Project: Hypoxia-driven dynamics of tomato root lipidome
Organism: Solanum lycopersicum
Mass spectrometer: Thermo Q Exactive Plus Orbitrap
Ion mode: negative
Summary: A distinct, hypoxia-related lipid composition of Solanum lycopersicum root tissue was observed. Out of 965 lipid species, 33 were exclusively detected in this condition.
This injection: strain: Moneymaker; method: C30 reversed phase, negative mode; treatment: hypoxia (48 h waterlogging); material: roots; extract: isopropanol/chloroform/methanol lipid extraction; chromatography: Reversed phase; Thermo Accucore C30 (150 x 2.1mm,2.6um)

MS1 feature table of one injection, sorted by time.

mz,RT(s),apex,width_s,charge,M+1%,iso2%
296.0621,53,1.0e5,9,-,-,-
270.8793,53,9.6e4,6,-,-,-
314.9911,53,8.8e4,8,-,-,-
225.0609,53,8.2e4,8,-,-,-
391.0801,55,5.2e5,9,-,-,-
112.9799,55,3.9e5,10,-,-,-
374.9062,55,3.6e5,8,-,-,-
439.1162,55,3.5e5,9,1,32,-
226.9959,55,3.2e5,13,-,-,-
103.0385,55,2.4e5,14,-,-,-
403.1397,55,2.4e5,13,-,-,-
325.0926,55,2.2e5,9,-,-,-
327.1214,55,2.1e5,8,-,-,-
357.1219,55,2.1e5,8,-,-,-
329.0874,55,2.0e5,14,-,-,-
255.0905,55,2.0e5,9,-,-,-
385.1139,55,1.9e5,13,-,-,-
318.0901,55,1.9e5,8,-,-,-
297.1109,55,1.9e5,9,-,-,-
474.1763,55,1.8e5,8,-,-,-
421.0906,55,1.7e5,6,-,-,-
324.8901,55,1.7e5,8,-,-,-
347.0712,55,1.6e5,8,-,-,-
367.1512,55,1.6e5,6,-,-,-
417.2130,55,1.5e5,11,-,-,-
442.8936,55,1.4e5,6,-,-,-
279.2269,55,1.3e5,8,-,-,-
365.1378,55,1.2e5,6,-,-,-
321.1458,55,1.2e5,9,-,-,-
309.1193,55,1.2e5,8,-,-,-
383.1474,55,1.1e5,9,-,-,-
257.0884,55,1.1e5,6,-,-,-
431.1918,55,7.5e4,6,-,-,-
248.0927,55,7.5e4,6,-,-,-
428.1243,55,6.9e4,6,-,-,-
176.8997,56,4.0e5,6,-,-,-
234.8588,56,3.6e5,6,-,-,-
113.0231,56,3.4e5,14,-,-,-
145.0130,56,3.4e5,13,-,-,-
170.8916,56,3.1e5,6,-,-,-
163.0237,56,2.7e5,14,-,-,-
186.1127,56,2.4e5,14,-,-,-
337.1506,56,2.1e5,11,-,-,-
400.9089,56,2.0e5,8,-,-,-
319.0585,56,1.7e5,6,-,-,-
228.9932,56,1.7e5,14,-,-,-
112.9894,56,1.6e5,15,-,-,-
204.0506,56,1.5e5,8,-,-,-
143.0336,56,1.5e5,14,-,-,-
185.0446,56,1.4e5,8,-,-,-
299.0902,56,1.2e5,6,-,-,-
132.8665,56,1.2e5,8,-,-,-
333.1930,56,9.2e4,16,-,-,-
112.0026,56,8.6e4,13,-,-,-
215.0323,56,8.3e4,9,-,-,-
208.9798,56,7.7e4,9,-,-,-
384.9352,58,4.7e5,9,-,-,-
332.9217,58,4.7e5,11,-,-,-
312.8756,58,4.0e5,6,-,-,-
172.0241,58,3.8e5,11,-,-,-
301.0710,58,3.5e5,13,-,-,-
203.0554,58,3.3e5,13,-,-,-
250.0566,58,2.9e5,11,-,-,-
246.8848,58,2.9e5,6,-,-,-
224.9027,58,2.7e5,6,-,-,-
379.1247,58,2.6e5,9,-,-,-
239.0324,58,2.5e5,9,-,-,-
161.0808,58,2.1e5,9,-,-,-
257.0430,58,1.8e5,9,-,-,-
283.1176,58,1.7e5,13,-,-,-
202.9027,58,1.7e5,6,-,-,-
195.0290,58,1.6e5,8,-,-,-
218.0300,58,1.6e5,9,-,-,-
178.8967,58,1.5e5,8,-,-,-
304.9607,58,1.5e5,11,-,-,-
395.1194,58,1.5e5,9,-,-,-
365.0722,58,1.4e5,9,-,-,-
164.0342,58,1.2e5,13,-,-,-
217.0534,58,1.2e5,11,-,-,-
117.0178,58,1.2e5,18,-,-,-
183.0652,58,8.8e4,11,-,-,-
450.1484,58,8.7e4,8,-,-,-
162.0185,58,8.3e4,19,-,-,-
147.0650,59,5.3e5,9,-,-,-
112.9804,59,5.0e5,14,-,-,-
358.8409,59,4.8e5,6,-,-,-
112.9809,59,4.6e5,8,-,-,-
328.8606,59,4.6e5,6,-,-,-
159.0651,59,4.3e5,14,-,-,-
228.1600,59,4.3e5,8,-,-,-
390.8916,59,4.2e5,6,-,-,-
232.8829,59,4.1e5,8,-,-,-
167.0339,59,4.0e5,9,-,-,-
318.0618,59,4.0e5,11,-,-,-
237.0762,59,3.7e5,9,-,-,-
175.0965,59,3.3e5,8,-,-,-
149.0232,59,3.0e5,13,-,-,-
323.1863,59,3.0e5,11,-,-,-
154.0134,59,2.9e5,11,-,-,-
419.1559,59,2.9e5,6,-,-,-
270.0560,59,2.8e5,11,-,-,-
431.2285,59,2.7e5,13,-,-,-
214.1442,59,2.5e5,11,-,-,-
161.0443,59,2.5e5,13,-,-,-
215.0919,59,2.5e5,6,-,-,-
305.0514,59,2.4e5,11,-,-,-
115.0021,59,2.4e5,11,-,-,-
447.0945,59,2.3e5,6,-,-,-
177.0184,59,2.2e5,9,-,-,-
483.1351,59,2.2e5,13,-,-,-
157.0494,59,2.1e5,13,-,-,-
239.0921,59,2.1e5,9,-,-,-
243.1234,59,2.1e5,8,-,-,-
300.8708,59,2.1e5,6,-,-,-
203.0918,59,2.0e5,8,-,-,-
232.0823,59,2.0e5,9,-,-,-
341.1969,59,1.9e5,13,-,-,-
163.0389,59,1.9e5,13,-,-,-
225.1127,59,1.8e5,13,-,-,-
265.1194,59,1.7e5,11,-,-,-
247.0456,59,1.7e5,8,-,-,-
193.0497,59,1.6e5,11,-,-,-
323.0982,59,1.6e5,8,-,-,-
166.9507,59,1.6e5,8,-,-,-
229.1077,59,1.5e5,13,-,-,-
445.1710,59,1.5e5,8,-,-,-
419.0638,59,1.4e5,9,-,-,-
259.1185,59,1.3e5,11,-,-,-
393.1405,59,1.2e5,9,-,-,-
201.0760,59,1.2e5,13,-,-,-
231.1234,59,1.2e5,13,-,-,-
231.0869,59,1.1e5,11,-,-,-
391.1611,59,1.1e5,11,-,-,-
273.1344,59,1.0e5,6,-,-,-
275.1498,59,9.4e4,13,-,-,-
505.0925,59,7.2e4,11,-,-,-
218.9046,61,5.3e5,8,-,-,-
317.1604,61,5.0e5,11,-,-,-
199.0968,61,4.4e5,9,-,-,-
235.1699,61,4.2e5,8,-,-,-
269.1394,61,3.9e5,9,-,-,-
307.1550,61,3.7e5,10,-,-,-
521.1241,61,3.7e5,14,1,42,-
287.1500,61,3.4e5,11,-,-,-
189.1124,61,3.3e5,6,-,-,-
213.1126,61,3.2e5,9,-,-,-
379.1610,61,3.2e5,6,-,-,-
479.2129,61,3.2e5,9,-,-,-
117.0543,61,3.0e5,11,-,-,-
179.0340,61,3.0e5,8,-,-,-
551.2339,61,2.7e5,6,-,-,-
238.0717,61,2.6e5,11,-,-,-
297.1705,61,2.5e5,11,-,-,-
203.1281,61,2.3e5,9,-,-,-
283.1551,61,2.3e5,17,-,-,-
177.0547,61,2.3e5,8,-,-,-
197.0811,61,2.3e5,14,-,-,-
295.1550,61,2.0e5,13,-,-,-
493.2289,61,1.9e5,6,-,-,-
181.0245,61,1.9e5,8,-,-,-
209.0813,61,1.9e5,11,-,-,-
255.0662,61,1.8e5,5,-,-,-
165.0546,61,1.8e5,8,-,-,-
118.0284,61,1.8e5,6,-,-,-
285.1342,61,1.8e5,11,-,-,-
519.1084,61,1.7e5,8,-,-,-
331.1220,61,1.7e5,8,-,-,-
421.1721,61,1.6e5,8,-,-,-
257.1393,61,1.6e5,13,-,-,-
245.1392,61,1.5e5,9,-,-,-
143.0701,61,1.5e5,13,-,-,-
346.0755,61,1.5e5,9,-,-,-
257.1029,61,1.5e5,6,-,-,-
311.1865,61,1.4e5,11,-,-,-
212.0194,61,1.4e5,14,-,-,-
192.9957,61,1.4e5,9,-,-,-
112.9787,61,1.3e5,16,-,-,-
397.2212,61,1.3e5,6,-,-,-
259.1548,61,1.3e5,11,-,-,-
213.0762,61,1.2e5,13,-,-,-
155.0700,61,1.1e5,8,-,-,-
325.1656,61,1.1e5,13,-,-,-
335.0517,61,1.1e5,9,-,-,-
247.1184,61,9.1e4,14,-,-,-
112.9906,61,8.1e4,13,-,-,-
105.0178,62,5.3e5,8,-,-,-
132.8989,62,4.5e5,6,-,-,-
137.8905,62,4.3e5,8,-,-,-
227.1283,62,4.1e5,11,-,-,-
241.1442,62,4.0e5,11,-,-,-
100.9244,62,3.9e5,22,-,-,-
229.1440,62,3.3e5,11,-,-,-
152.0341,62,3.0e5,8,-,-,-
183.1017,62,2.6e5,8,-,-,-
207.0656,62,2.6e5,6,-,-,-
157.0858,62,2.6e5,8,-,-,-
195.9261,62,2.4e5,10,-,-,-
331.0340,62,1.9e5,6,-,-,-
285.1705,62,1.9e5,13,-,-,-
497.2237,62,1.8e5,11,-,-,-
